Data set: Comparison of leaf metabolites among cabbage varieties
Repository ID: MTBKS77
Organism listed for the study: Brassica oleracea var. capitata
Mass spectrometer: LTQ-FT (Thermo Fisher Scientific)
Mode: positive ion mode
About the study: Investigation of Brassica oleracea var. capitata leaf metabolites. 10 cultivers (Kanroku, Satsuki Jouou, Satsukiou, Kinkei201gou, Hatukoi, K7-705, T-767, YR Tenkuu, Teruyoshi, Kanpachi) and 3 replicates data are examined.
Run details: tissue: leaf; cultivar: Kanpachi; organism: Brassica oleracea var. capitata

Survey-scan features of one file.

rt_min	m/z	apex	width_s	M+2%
19.37	556.105	7.5e5	7	7
19.37	236.184	5.3e4	17	-
19.48	387.201	1.4e5	9	-
19.58	531.170	4.8e4	9	-
19.65	469.353	4.8e4	75	-
19.92	556.105	5.5e4	9	-
19.99	487.192	4.9e4	10	-
19.99	470.165	4.7e4	8	-
20.09	235.180	3.0e5	67	-
20.09	540.612	5.2e4	95	-
20.14	236.184	6.4e4	62	-
20.46	341.134	8.2e4	8	-
20.49	251.085	1.0e5	7	-
20.53	399.122	1.3e5	9	-
20.53	496.105	8.4e4	11	-
20.58	513.131	6.2e4	11	-
20.61	469.353	4.8e4	54	-
20.68	236.184	6.7e4	61	-
20.75	418.022	1.5e5	7	-
20.79	236.184	6.1e4	17	-
20.93	437.146	6.8e4	11	-
21.01	437.148	3.2e5	7	-
21.04	1080.355	1.0e5	8	-
21.07	235.180	3.1e5	76	-
21.07	839.261	2.4e5	8	-
21.07	839.243	5.6e4	8	-
21.11	869.271	6.3e4	8	-
21.15	573.192	5.7e4	11	-
21.15	556.165	5.4e4	11	-
21.15	540.612	5.3e4	179	-
21.15	202.090	5.2e4	9	-
21.26	469.353	4.7e4	35	-
21.66	348.166	1.4e5	9	-
21.72	379.038	6.6e4	153	-
21.72	469.353	5.3e4	26	-
21.87	235.176	5.7e4	55	-
22.09	235.180	3.2e5	39	-
22.41	235.180	3.3e5	16	-
22.56	469.353	5.3e4	36	-
22.69	496.131	3.4e5	9	11
22.69	469.121	5.6e4	12	-
22.94	323.123	7.8e5	12	3
22.94	306.097	4.4e5	12	-
22.94	628.213	3.5e5	10	-
22.94	323.121	1.6e5	12	13
22.94	323.117	1.2e5	10	-
22.94	914.371	1.1e5	15	11
22.94	611.187	1.0e5	10	-
22.94	306.095	8.4e4	12	-
22.94	236.184	7.7e4	129	-
22.94	306.091	6.6e4	12	-
22.94	266.232	4.8e4	23	-
22.97	411.139	5.1e4	12	-
23.00	380.032	1.4e5	263	-
23.07	235.180	3.3e5	37	-
23.24	235.180	3.4e5	19	-
23.32	531.170	1.0e6	10	-
23.32	772.266	4.4e5	10	9
23.32	531.152	1.3e5	8	-
23.32	772.227	8.0e4	8	-
23.32	772.250	7.0e4	10	-
23.35	353.134	6.0e4	13	-
23.38	391.045	2.2e5	11	-
23.38	408.071	6.0e4	10	-
23.38	236.184	5.5e4	11	-
23.41	336.107	6.0e4	9	-
23.60	235.180	3.4e5	29	-
23.94	469.353	6.0e4	85	-
24.00	235.180	3.4e5	10	-
24.07	266.232	4.7e4	58	-
24.10	379.038	6.8e4	238	-
24.16	377.041	8.1e4	443	-
24.22	457.206	5.9e4	10	-
24.32	235.180	3.4e5	17	-
24.50	501.093	8.4e4	8	-
24.53	266.232	4.8e4	55	-
24.62	236.184	7.1e4	29	-
24.78	235.180	3.5e5	20	-
24.96	526.142	7.1e4	8	-
25.02	235.180	3.5e5	17	-
25.17	235.180	3.4e5	13	-
25.21	737.228	7.2e5	11	11
25.21	978.323	2.3e5	11	21
25.21	737.193	1.0e5	11	7
25.42	619.275	7.0e4	10	-
25.57	707.218	5.2e4	9	-
25.67	236.184	7.7e4	46	-
25.91	235.180	3.6e5	37	-
25.98	533.065	5.6e4	9	-
26.19	378.025	6.6e4	585	-
26.19	266.232	4.7e4	11	-
26.22	236.184	7.6e4	27	-
26.33	235.183	4.9e4	60	-
26.46	540.612	8.1e4	219	-
26.54	810.415	2.4e5	1805	-
26.54	224.185	4.8e4	15	-
26.64	236.184	8.0e4	36	-
26.84	235.180	3.5e5	47	-
27.00	810.899	5.2e4	596	-
27.29	235.180	3.7e5	25	-
27.36	266.232	4.7e4	36	-
27.57	236.184	7.8e4	35	-
27.66	469.353	7.4e4	265	-
27.81	810.916	2.0e5	1850	-
27.87	540.946	6.3e4	185	-
28.02	236.184	7.7e4	31	-
28.05	266.232	4.7e4	70	-
28.36	235.180	3.6e5	16	-
28.66	235.180	3.6e5	25	-
28.78	236.184	7.4e4	27	-
28.78	378.039	4.8e4	440	-
29.44	235.180	3.9e5	47	-
29.53	469.353	6.7e4	78	-
29.71	235.180	3.7e5	11	-
29.87	236.184	7.5e4	14	-
30.01	380.032	1.6e5	252	-
30.08	235.180	3.9e5	21	-
30.29	235.180	4.0e5	21	-
30.53	609.269	6.3e4	1023	-
30.64	235.180	4.0e5	27	-
30.88	379.038	7.8e4	234	-
30.92	377.041	1.0e5	433	-
31.25	235.180	4.2e5	30	-
31.25	378.039	5.4e4	222	-
31.42	236.184	8.7e4	23	-
31.70	540.946	7.7e4	115	-
31.80	379.038	7.2e4	8	-
31.96	235.180	4.1e5	39	-
31.96	811.418	9.9e4	1547	-
31.96	609.256	9.1e4	1578	-
32.06	380.032	1.6e5	120	-
32.06	379.038	8.0e4	25	-
32.19	235.180	4.1e5	12	-
32.36	380.032	1.5e5	30	-
32.42	235.180	4.1e5	26	-
32.42	376.042	5.1e4	942	-
32.55	236.184	9.1e4	48	-
32.58	379.038	8.0e4	38	-
32.78	469.353	7.0e4	221	-
32.89	236.184	8.1e4	31	-
33.06	810.398	6.6e4	466	-
33.06	810.373	5.2e4	1509	-
33.22	235.180	4.1e5	10	-
33.22	380.032	1.7e5	113	-
33.33	1120.727	5.0e4	823	-
33.56	316.284	1.4e5	10	-
33.62	378.039	5.3e4	73	-
33.93	235.180	4.1e5	22	-
33.93	469.353	7.0e4	49	-
34.20	540.946	6.7e4	140	-
34.27	236.184	8.9e4	22	-
34.33	1119.724	1.4e5	820	-
34.36	378.039	5.0e4	24	-
34.53	235.180	4.2e5	30	-
34.57	378.035	5.5e5	973	-
34.60	540.946	7.9e4	24	-
34.76	318.300	2.0e5	10	-
34.82	380.032	1.7e5	41	-
34.92	379.038	8.7e4	126	43
34.99	235.183	6.7e4	8	-
35.02	376.042	4.9e4	35	-
35.12	379.038	8.3e4	109	-
35.51	469.353	6.6e4	80	-
35.67	235.180	4.4e5	81	-
35.78	236.184	9.3e4	50	-
35.78	378.039	5.3e4	8	-
35.94	677.374	1.0e5	10	-
35.98	694.400	7.9e4	10	-
35.98	469.353	6.3e4	20	-
36.04	235.180	4.3e5	12	-
36.11	376.042	5.0e4	46	-
36.24	236.184	8.5e4	43	-
36.27	469.353	6.3e4	12	-
36.34	378.040	5.6e4	12	-
36.46	266.232	2.0e5	21	-
36.46	387.180	1.4e5	10	-
36.46	995.453	4.9e4	10	-
36.49	404.206	1.6e5	10	-
36.49	504.259	6.6e4	14	-
36.49	762.211	5.0e4	10	-
36.52	249.206	6.9e4	17	-
36.58	639.258	4.8e4	8	-
36.63	377.041	1.2e5	144	-
36.66	253.085	5.8e6	10	1
36.66	253.081	9.8e5	10	3
36.66	861.358	8.2e4	10	-
36.66	294.112	7.3e4	7	-
36.69	505.164	1.2e6	10	-
36.69	254.085	1.4e5	13	-
36.69	253.078	8.3e4	13	-
36.69	611.287	4.8e4	1141	-
36.71	253.086	6.0e6	13	1
36.71	253.082	1.1e6	15	3
36.71	726.359	1.6e5	234	-
36.71	505.157	1.2e5	15	-
36.80	253.089	3.2e5	17	-
36.80	253.091	9.7e4	15	-
36.91	235.180	4.4e5	51	-
36.91	380.032	1.8e5	109	15
36.91	266.232	5.5e4	35	-
